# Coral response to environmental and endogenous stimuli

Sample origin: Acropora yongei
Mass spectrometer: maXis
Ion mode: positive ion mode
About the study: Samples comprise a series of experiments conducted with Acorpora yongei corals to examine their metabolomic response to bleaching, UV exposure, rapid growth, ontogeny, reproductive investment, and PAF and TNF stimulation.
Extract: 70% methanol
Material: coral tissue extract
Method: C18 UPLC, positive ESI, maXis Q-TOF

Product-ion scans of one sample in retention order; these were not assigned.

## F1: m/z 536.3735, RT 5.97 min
534.2570 172
533.3438 260
533.2730 249
533.2363 187
517.3455 168
509.2566 191
475.3015 203
463.2691 172
459.3111 168
451.2896 172
417.8206 299
414.1756 161
361.1931 199
353.9153 172
347.2157 161
323.1969 241
307.1509 187
293.0989 203
284.1564 203
270.1691 245
267.1169 253
250.1616 184
209.0778 172
205.1626 199
201.1602 161
178.1008 272
172.1229 207
149.0929 168
149.0540 187
139.0778 306
132.0978 402
123.0808 195
111.0751 253
111.0437 176
105.1103 161
104.1057 999

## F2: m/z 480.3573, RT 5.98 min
477.2733 120
472.8705 165
429.2926 117
423.9161 153
423.2976 126
405.1689 135
371.2128 180
368.3999 161
362.9730 132
355.8723 144
354.8932 230
334.8565 129
323.1934 138
311.2558 209
310.2454 159
294.1697 159
293.1398 132
279.1897 132
268.9993 114
251.0911 141
235.1343 150
221.1166 135
209.0825 159
193.0854 191
184.0743 449
167.1051 170
166.0605 159
160.0750 147
155.0093 185
149.1002 200
143.0059 138
139.0050 144
124.9993 224
123.0499 155
120.0571 126
104.1053 999

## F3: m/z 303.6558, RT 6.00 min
298.1045 199
279.0898 165
267.1255 162
244.9199 162
241.0360 165
240.1003 601
239.1303 186
237.0790 162
228.9770 182
223.0620 199
222.9283 186
217.1188 182
210.0928 230
210.0514 186
198.9633 277
187.0194 172
185.0720 240
184.1024 277
184.0761 999
183.0157 175
181.0262 236
180.9581 267
173.0640 203
171.0357 172
166.0582 398
162.9445 226
158.0406 165
152.9545 192
138.0352 257
132.1015 196
131.0892 233
124.9994 574
121.0643 216
112.9919 388
104.1038 226
95.0277 189

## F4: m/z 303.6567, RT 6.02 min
296.0531 264
283.2112 180
267.1290 182
256.1907 159
249.9351 164
246.0479 177
245.1943 164
244.1639 156
240.0988 383
232.1077 188
228.0626 169
226.9520 174
213.0417 156
211.2041 159
210.9677 182
197.0379 166
189.1539 161
184.0742 999
181.0279 198
180.9586 354
171.0359 169
169.0946 172
169.0402 159
166.0647 174
162.9466 309
158.0395 159
149.8423 201
139.0497 156
136.9324 166
130.9971 153
125.0024 312
112.9909 238
108.0298 169
107.0824 161
104.1074 330
91.0580 159

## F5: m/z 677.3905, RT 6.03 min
674.3913 467
619.2493 377
611.0359 393
606.1901 508
590.3115 385
545.2797 303
532.8137 336
531.2630 352
515.3248 336
465.2202 369
463.2307 385
461.2411 483
449.2204 352
435.6579 450
421.9149 352
421.2243 360
419.2090 360
407.9056 352
363.1096 328
349.2397 352
347.6831 500
347.1675 418
337.2169 434
293.0581 336
277.1451 377
251.0784 385
247.1239 377
207.0970 377
181.1308 663
179.0343 393
163.1083 459
158.9640 319
149.0929 328
143.0868 999
130.9731 360
104.1028 393

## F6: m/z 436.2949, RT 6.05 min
434.3550 65
419.2803 67
418.2820 115
412.8204 49
405.8347 68
376.9059 57
364.2435 95
363.2480 66
362.2428 232
347.2966 52
339.2303 54
283.2800 241
282.2795 511
275.1678 59
268.1516 77
266.2814 97
265.2711 356
264.2677 999
263.8768 48
262.2430 59
241.9612 57
236.2467 48
214.9255 52
211.8990 53
205.0831 54
204.9292 52
204.1067 56
186.0467 49
139.0780 54
134.0984 58
125.0961 62
124.1098 63
110.0978 60
109.0999 64
100.0741 101
96.0804 64

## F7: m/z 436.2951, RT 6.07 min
434.3211 65
419.3310 65
419.1598 67
406.8730 61
379.2232 72
367.1902 63
362.2511 136
359.2515 63
351.1649 61
347.2229 65
337.1217 76
294.9381 60
284.2971 64
283.2861 191
282.2796 394
267.1224 57
265.3027 80
265.2725 133
264.2675 999
262.2528 67
262.1497 60
259.0558 63
257.9583 76
241.1072 69
239.2535 80
235.0945 71
235.0670 63
191.1737 82
189.9566 63
169.0272 72
166.0366 68
156.1735 56
152.1410 61
111.0059 61
109.0976 80
100.0734 86

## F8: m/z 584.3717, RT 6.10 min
582.3212 114
563.3716 136
546.5248 105
529.5743 131
526.2871 380
525.2790 999
523.2139 114
514.2980 165
497.2375 182
481.2645 128
481.2283 136
444.4868 165
441.2786 136
435.8523 122
425.0101 119
382.1582 131
381.1862 162
339.0497 125
318.0897 114
316.8841 114
305.2281 122
303.2009 153
267.1220 102
251.1505 122
219.1438 193
204.0435 193
203.0752 114
184.0752 108
167.0277 122
163.0749 153
139.0611 139
133.0858 162
124.0739 167
123.1218 182
123.0451 142
104.1060 136

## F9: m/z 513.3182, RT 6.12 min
511.3060 330
511.2206 287
502.3856 313
491.2738 287
485.0169 374
477.2728 269
468.3456 374
465.0738 452
463.9328 339
413.0459 295
403.3358 460
389.1895 365
378.8123 391
368.1895 452
351.2431 287
315.2003 443
311.1887 278
285.9470 347
275.1044 356
265.1483 374
255.1213 999
249.2116 330
243.2036 374
223.0917 356
220.0051 391
187.1527 478
165.0839 408
158.1069 452
157.1000 356
156.0342 295
140.0840 417
123.0431 565
121.0972 547
109.0602 408
105.0694 408
104.1067 434

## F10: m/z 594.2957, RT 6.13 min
592.3600 82
592.3256 196
567.7900 110
540.2254 86
536.3653 86
534.2596 154
533.2657 577
531.2615 102
489.2468 81
463.3800 91
425.4824 84
410.2798 147
409.2733 306
400.1646 92
388.3209 95
388.2885 231
387.3307 87
387.2851 500
385.1952 82
375.2224 87
335.1840 99
293.0816 92
279.0897 97
275.0516 81
219.0143 100
213.1577 81
207.9994 312
207.1025 79
164.9918 84
161.1337 94
147.1116 84
146.9811 999
145.1077 94
136.1222 110
127.8780 86
107.9676 89

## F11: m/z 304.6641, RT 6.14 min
293.1062 275
287.9062 279
273.1380 271
269.9340 296
245.0824 258
240.1010 974
239.9625 292
227.1022 275
222.0204 250
217.0753 275
210.9690 250
208.0061 262
201.0814 258
198.9686 326
192.9641 368
185.0779 347
184.0738 999
181.0303 660
179.1411 250
176.0461 292
168.0483 267
166.0666 529
162.9490 487
158.0410 288
156.0271 237
154.9392 296
149.0372 300
147.0299 305
144.0217 339
135.8208 300
130.0321 300
124.9993 444
119.0879 309
112.9881 749
101.9475 250
95.0822 250

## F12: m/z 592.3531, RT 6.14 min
536.9014 98
535.2762 95
534.2653 343
533.2606 518
489.5562 98
485.2395 95
465.2423 93
427.8348 89
419.2339 113
411.3055 104
410.2724 189
409.2704 155
405.3077 97
388.2925 116
387.2873 566
387.1711 113
387.1398 114
381.9727 113
375.0267 120
337.0858 89
325.1574 107
285.8770 111
237.1163 97
226.9253 100
207.9999 229
205.1173 93
205.0688 93
189.9817 102
184.0758 166
182.0563 98
163.1111 98
161.1345 91
148.9787 89
146.9814 999
120.9639 102
104.1192 109

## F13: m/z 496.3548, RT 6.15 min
475.3065 87
465.3110 104
432.3500 106
431.7667 95
431.2995 99
425.2125 95
401.0260 87
394.8527 87
391.3528 110
384.8642 99
379.2084 83
379.1270 99
366.8474 126
357.3385 116
344.2189 83
339.3366 110
333.8853 81
325.2328 100
319.8323 83
319.2316 122
307.2246 91
293.2084 91
277.1786 126
252.1679 128
251.2049 83
243.0615 97
219.0974 97
211.0916 89
198.0451 122
184.0730 999
179.1038 83
176.9979 93
162.1365 102
158.9668 99
109.1020 99
104.1009 124

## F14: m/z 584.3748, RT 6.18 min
582.3615 102
581.3582 87
581.3246 102
563.3614 89
543.3489 89
527.2977 113
526.2862 465
525.2786 999
517.7536 100
504.1325 85
503.2972 81
481.2491 102
475.9271 109
471.2281 105
466.4923 105
457.4242 126
453.3303 87
442.2714 120
438.1960 129
437.2051 148
429.2066 89
425.2597 118
409.1973 94
401.2133 81
389.0138 113
384.7510 87
362.8977 124
317.1331 79
271.1353 118
269.1335 100
259.0980 105
233.0823 111
223.0595 92
201.1633 92
181.0882 135
100.0813 100

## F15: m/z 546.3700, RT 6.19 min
503.3458 54
485.1973 60
449.8492 62
445.2643 77
437.9331 83
434.8608 62
423.6786 56
413.9084 69
381.9800 74
374.0711 77
364.2938 83
359.2141 60
344.8687 72
324.9561 63
324.1064 77
313.2815 75
311.0638 69
309.1808 75
300.1080 80
289.1059 63
277.1850 57
271.2465 60
267.8842 66
265.1843 75
262.1499 90
257.8435 62
241.0919 98
195.0678 56
185.0760 132
184.1022 75
184.0739 999
150.0592 89
150.0276 63
137.0947 99
109.0686 107
107.0803 98

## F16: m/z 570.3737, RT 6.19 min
552.3355 77
512.5405 46
509.2651 68
401.9706 38
388.2899 70
387.2867 146
363.3410 53
339.0540 43
320.7723 36
313.2745 36
313.2216 36
281.0985 39
278.0471 47
267.0803 40
265.1162 45
258.1073 41
255.1820 46
242.0570 44
215.1792 44
213.1347 45
199.1527 39
196.0391 38
185.0720 55
184.0733 999
179.1409 47
175.1518 38
171.1140 38
159.1121 45
151.0385 45
141.0894 44
131.0825 70
124.9990 104
107.0803 43
104.1057 178
98.9832 38
91.0523 36

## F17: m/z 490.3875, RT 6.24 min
438.1796 119
434.3015 112
433.3149 142
433.2321 109
427.1479 132
418.3586 163
405.2218 109
404.3089 153
403.2971 117
391.2782 150
385.2549 104
385.1964 125
351.1211 122
344.8286 125
344.2597 147
323.1046 114
319.6866 135
313.2644 102
308.1533 142
279.1936 109
277.1125 150
275.1977 125
275.1284 119
261.1524 153
252.1522 117
243.1330 122
217.1253 127
199.1446 145
191.1081 142
184.0705 127
178.1234 150
178.1080 180
164.9156 142
149.0349 130
132.1032 125
104.1069 999

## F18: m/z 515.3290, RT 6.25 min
513.3137 98
512.3477 116
505.8949 92
496.3389 137
478.3194 110
478.2748 116
459.3185 124
459.2478 999
456.0762 110
454.2929 94
442.6987 120
412.8086 100
412.0245 104
410.1119 126
391.1995 104
376.1223 108
375.7210 92
372.9026 147
371.1560 106
334.2092 88
313.2785 96
281.0923 90
272.1162 104
255.0839 112
232.0293 108
219.0474 108
218.1294 94
213.1089 133
211.1235 128
193.0831 139
184.0759 94
160.9831 98
143.1157 92
139.0734 88
135.0543 98
104.1056 334

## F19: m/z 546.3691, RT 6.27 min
546.3611 86
526.8455 95
517.3145 106
516.8801 97
500.3370 98
486.2505 100
485.2529 91
457.3094 95
454.2121 102
451.2607 97
392.8622 123
386.2749 86
386.0637 104
383.2495 106
374.3680 100
363.2731 90
353.9196 104
339.2831 153
337.9413 102
325.8792 84
277.1819 86
268.1615 91
249.1871 97
235.1285 86
229.1221 100
207.1001 107
199.1389 88
199.0547 84
193.1576 128
187.0389 107
185.0762 274
184.0736 999
163.1085 84
107.9658 88
105.1064 104
104.1058 118

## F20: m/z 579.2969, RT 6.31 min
577.3987 102
445.2823 58
425.2901 58
396.8440 63
395.3389 61
393.2090 70
380.1891 61
371.2552 58
361.1328 63
354.2721 289
353.2666 999
342.0466 76
341.0480 94
337.1549 65
323.0326 56
313.2791 77
307.0290 53
305.1662 76
281.0151 59
265.0968 56
250.0075 62
249.0038 210
232.9879 81
230.9929 412
226.0415 53
212.9799 83
193.0797 61
191.0666 60
182.9918 52
176.0512 71
171.0932 56
169.0506 54
163.0677 70
156.9531 71
116.0483 74
115.0386 107

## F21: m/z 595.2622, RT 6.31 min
593.3220 448
578.2306 345
559.2153 314
535.2196 618
529.0902 288
523.3290 288
519.2577 350
507.2244 427
477.3301 288
471.7939 283
416.2318 288
394.8603 273
387.1473 283
376.2723 309
375.0277 330
369.2276 639
363.2462 293
359.0181 355
357.0299 324
356.7553 309
337.1622 484
319.0247 293
313.1981 999
305.2149 330
302.9799 458
300.9917 340
296.9936 355
283.9778 407
282.9860 592
266.9698 278
264.9720 417
225.1090 293
210.0806 324
208.0691 283
182.9939 273
101.0712 293

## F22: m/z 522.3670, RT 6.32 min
487.2336 139
465.1346 166
447.1898 166
437.2755 126
435.2762 150
433.3309 150
417.8086 131
400.2170 123
349.2399 163
339.6590 155
337.1293 121
332.1346 142
322.1247 123
299.1091 123
298.9198 126
297.8885 118
293.1979 121
284.0693 201
278.2098 131
277.1386 137
270.1365 158
265.0320 131
259.9987 142
253.1420 121
251.0849 155
241.0487 142
237.1069 137
211.0914 123
210.0950 171
197.1162 145
185.1383 129
185.0827 163
184.0740 999
126.0148 131
125.0005 131
121.0996 126

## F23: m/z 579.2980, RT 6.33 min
555.2937 78
520.2468 75
424.2401 119
413.2731 87
409.1889 72
396.2859 68
381.1482 67
354.2672 308
353.2656 999
343.0258 68
341.0530 314
337.6520 95
328.1100 84
324.2140 70
322.0103 76
292.9696 101
282.9768 67
281.0151 80
279.1633 71
276.9498 67
266.2809 67
252.9805 75
249.0052 170
234.9513 73
232.9848 75
230.9914 238
230.0174 77
214.9837 78
203.9985 68
191.9424 72
167.0306 67
151.1070 71
151.0409 76
149.0141 87
133.0236 81
115.0392 138

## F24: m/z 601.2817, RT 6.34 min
550.7773 543
526.2787 580
510.2364 568
502.3953 568
485.1886 839
482.0156 851
478.2480 568
469.2469 666
463.2308 568
451.2095 543
447.2319 592
428.3161 666
413.3216 568
391.2934 568
388.2445 604
373.2480 728
354.2450 900
341.1272 777
333.9396 592
331.2574 580
325.2002 654
319.2237 888
313.2780 999
308.0062 703
296.0092 629
293.0548 543
271.0040 765
241.1958 555
239.2322 691
235.1436 703
235.0612 740
180.1091 629
169.0791 678
135.0448 691
132.9897 765
104.1044 691

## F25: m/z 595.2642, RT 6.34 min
593.3914 542
593.2874 341
592.2867 304
579.3776 298
577.2287 341
535.2283 743
534.3723 304
511.3113 304
499.8559 298
493.3271 298
442.2083 353
413.1274 372
391.2816 311
389.2333 402
381.0938 396
377.2264 341
375.0246 688
370.8066 408
349.2027 311
332.2216 359
331.1053 311
324.1495 402
309.1633 414
297.0006 463
287.1400 372
285.0092 420
282.9826 311
277.1750 353
251.1258 341
249.1021 335
207.9950 999
191.0280 286
184.0732 536
184.0027 372
183.1129 323
135.0818 304

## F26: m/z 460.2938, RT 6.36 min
452.2308 49
451.2181 66
418.3018 54
418.2422 313
417.2355 999
417.1413 51
412.3063 54
407.2906 47
404.2798 51
399.2279 192
393.1691 47
353.1293 51
346.9604 87
337.2657 162
328.9466 47
319.9705 55
302.1418 47
286.3039 60
285.3080 65
277.0157 50
274.8801 48
266.2861 125
261.2707 51
246.0831 50
216.9019 49
210.9690 97
200.0072 55
195.0055 84
178.9944 51
176.9926 834
175.1096 57
161.9630 47
153.9728 57
153.0949 50
145.9971 138
120.9660 265

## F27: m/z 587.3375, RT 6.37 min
585.3142 523
515.5406 523
504.3394 513
499.2167 597
491.2211 457
482.3167 486
476.2494 513
446.2809 486
445.2494 513
425.2621 999
409.0999 467
406.2149 653
389.3053 737
371.2164 457
368.0865 691
367.1936 467
364.2441 756
352.4266 542
344.6614 635
341.3296 513
336.2161 644
325.1568 523
302.0692 476
286.9812 486
284.2870 448
265.9981 542
249.9695 513
223.0948 457
185.0433 504
184.0700 625
181.9995 457
160.1253 476
138.1382 513
106.0469 560
99.0425 551
98.9851 579

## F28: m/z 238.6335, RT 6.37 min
234.0886 125
229.9870 190
228.9770 94
217.0309 139
215.9914 145
212.9748 88
210.9657 114
198.9672 108
192.9582 343
186.8970 165
184.9784 133
182.9431 105
181.1601 153
180.9566 159
177.9521 125
176.9552 159
175.9553 312
172.9601 91
162.9489 71
157.0153 105
154.9425 400
154.1235 136
151.9569 148
149.1269 128
149.0297 133
141.1389 162
140.9215 82
137.9581 114
136.9291 999
129.0668 108
122.9086 153
120.9396 99
118.9198 457
115.9581 99
113.9375 131
107.0844 298

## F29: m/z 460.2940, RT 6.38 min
438.2989 47
438.0197 45
434.1962 47
421.7711 50
419.2433 94
418.2398 406
417.2361 999
405.2924 41
383.1783 48
362.9080 51
359.1832 42
347.9498 41
338.2736 78
337.2706 115
290.9355 46
285.3044 45
284.2968 53
266.2811 70
261.1385 51
251.0717 58
237.1554 54
210.9782 55
205.0939 46
203.9469 44
198.0473 51
195.0013 135
176.9927 800
172.0339 47
164.0069 47
158.9771 113
149.0951 48
145.9949 42
136.9327 49
120.9646 92
112.9897 47
95.0839 44

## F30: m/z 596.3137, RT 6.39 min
526.2243 26
525.2233 26
509.2606 111
508.2252 33
507.2204 44
493.2339 21
465.9580 21
437.1871 23
430.3481 21
429.2942 24
418.2146 22
411.2838 60
409.2766 22
391.3123 23
390.3045 54
389.3054 250
372.2426 21
362.0895 21
342.2085 25
313.2069 21
295.1087 25
282.0291 24
277.2507 22
207.9977 999
199.1424 22
195.0027 29
185.1325 40
184.0732 45
135.1149 33
120.9652 116
105.0683 22

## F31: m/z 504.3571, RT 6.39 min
472.3766 92
447.2558 103
446.2744 168
445.2684 999
443.3589 77
427.2368 81
426.2419 79
401.2998 77
391.2768 92
353.1588 84
339.2769 90
335.0781 103
312.1266 84
307.1853 90
283.1437 89
267.1155 93
262.0317 163
261.1385 112
251.1285 79
221.0689 122
218.9877 90
204.0452 107
204.0009 81
198.1902 104
197.0180 79
191.0662 77
176.9974 92
175.1094 93
162.9479 100
153.0529 96
146.9831 85
139.1175 111
129.9886 82
109.1058 84
104.1351 90
104.1052 356

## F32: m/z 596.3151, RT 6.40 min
538.2891 44
537.3429 39
536.2903 55
535.2797 91
524.1799 40
509.2673 70
492.2403 39
462.7120 57
461.1038 46
453.2959 40
448.8277 41
433.2847 40
429.3128 58
411.2832 60
390.3133 61
389.3031 430
371.2296 39
355.1440 48
303.0972 40
291.1123 49
282.9731 67
282.0335 52
209.0006 150
207.9980 999
206.0756 45
203.1832 55
189.9895 42
186.1902 46
175.1174 44
164.1519 40
149.1341 65
146.9837 124
121.1016 48
120.9652 97
110.0172 44
106.0530 61

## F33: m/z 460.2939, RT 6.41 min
443.2796 90
428.2990 99
420.4604 90
417.3728 162
417.2375 999
415.2046 120
404.2797 97
401.2682 118
399.2294 103
389.2249 97
354.1059 88
342.9565 103
337.7210 93
337.2641 107
335.9715 128
334.0155 99
331.1084 124
319.1948 95
319.1095 111
291.1734 135
289.1056 99
276.1386 101
266.2870 93
265.1418 133
256.0089 124
255.0831 99
227.9542 95
221.0217 97
197.0069 114
195.0007 141
177.0187 114
176.9919 852
164.0091 90
146.0003 107
132.0960 116
120.9680 164

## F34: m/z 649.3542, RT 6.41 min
647.4090 129
647.3634 149
603.2832 124
518.5814 139
502.2072 217
464.0186 131
425.8355 139
423.2112 126
392.8770 124
391.3020 353
390.3069 462
389.3628 235
389.3031 999
385.9846 131
378.2276 129
369.2060 124
367.9489 146
365.1028 156
319.2197 149
309.0509 134
297.9567 141
279.1163 161
276.1717 146
260.1459 126
239.0903 141
231.2169 144
205.2023 134
184.0756 164
175.1516 134
150.1371 154
149.0963 129
122.1023 141
121.0600 159
117.0708 126
109.0996 131
95.0839 172

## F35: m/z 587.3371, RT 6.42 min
548.3156 777
531.2659 624
515.2104 707
508.8248 749
504.3679 680
503.2869 624
445.2426 597
431.3190 693
425.2442 569
423.8008 860
413.3006 666
405.3016 999
391.3005 971
389.2914 680
381.2990 721
363.3404 583
361.1624 555
325.1673 569
325.0919 624
313.8554 597
302.1416 707
301.1185 569
279.1362 721
265.2033 916
258.1211 597
252.9009 583
240.1068 721
235.1462 638
213.2419 624
198.1258 874
180.0794 721
165.0864 597
150.9746 569
122.0671 791
117.0686 680
104.1047 832

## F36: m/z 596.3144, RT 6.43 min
594.3749 149
594.2178 120
536.2838 203
505.2578 146
471.2355 112
450.8156 114
420.0278 106
397.3073 114
397.2041 134
390.3008 118
389.3425 106
389.3006 240
389.2600 128
378.1423 108
369.2402 124
357.0141 106
323.1858 108
321.1318 132
319.2196 100
313.2035 132
313.1154 102
293.1599 128
282.9763 104
277.1746 110
267.0831 106
207.9979 999
195.1370 104
195.0314 106
193.0879 108
184.0748 126
177.9864 140
151.1458 114
146.9792 116
120.9694 145
104.1067 128
97.0983 126

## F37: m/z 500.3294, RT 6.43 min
498.2678 103
473.1556 128
465.2367 101
446.2341 119
445.2665 166
444.2269 103
417.2507 110
409.0513 112
397.9978 121
324.8946 119
310.2695 181
307.1540 164
300.1006 105
278.9965 110
277.1348 119
271.1248 105
263.1073 110
261.1129 107
261.0748 103
260.0688 567
248.9069 161
244.1418 110
242.0163 116
230.9082 119
204.0398 876
200.9172 132
191.0607 103
186.0310 278
181.0281 119
171.0122 103
125.0773 255
124.9982 443
124.0771 999
107.0679 105
106.0635 979
97.0619 128

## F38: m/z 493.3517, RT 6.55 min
491.3358 108
431.8320 104
430.0968 142
429.3171 108
422.2171 100
413.3212 104
357.9212 113
354.1697 100
335.1841 100
333.1977 100
323.1467 106
313.2688 999
300.1629 142
283.0837 102
264.2094 117
263.1947 100
261.1356 148
257.2477 315
240.2441 104
239.2382 494
220.9449 134
184.0742 146
183.0643 131
179.1061 119
179.0582 138
166.1673 142
165.1658 106
163.0878 113
152.1508 119
151.1533 111
125.1315 98
121.0644 131
109.1038 159
105.1103 127
95.1053 119
95.0862 102

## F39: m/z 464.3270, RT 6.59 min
446.3003 59
445.2960 66
407.2386 43
393.2049 42
391.2789 76
390.2736 309
378.2900 56
337.1402 40
317.1328 63
312.3008 41
311.3096 98
310.3112 588
293.3051 204
292.2994 999
292.2002 43
290.2794 45
281.1685 49
268.3046 58
266.2840 52
235.1588 53
224.1335 42
209.0779 55
201.1263 53
198.0561 40
183.1210 44
165.1020 46
137.1323 43
136.0156 59
135.0749 48
124.0150 40
123.1184 44
110.0979 45
107.9667 70
100.0732 41
97.0993 58
96.0822 63

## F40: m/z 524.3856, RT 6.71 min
500.2954 146
491.3572 205
479.3138 137
465.3825 127
463.2341 195
462.2323 107
460.0656 166
443.1368 166
401.1762 156
379.2808 156
375.2491 211
371.1700 189
369.1368 146
361.0261 143
357.1719 160
349.2651 117
345.1711 208
342.3152 107
341.2972 264
338.1525 114
324.3100 143
295.1839 192
283.2173 176
265.1351 192
255.1211 133
238.8748 117
235.1278 137
209.0832 169
205.1223 163
184.0717 999
183.0318 160
181.1198 111
181.0823 146
169.0114 120
153.0947 153
132.9894 264
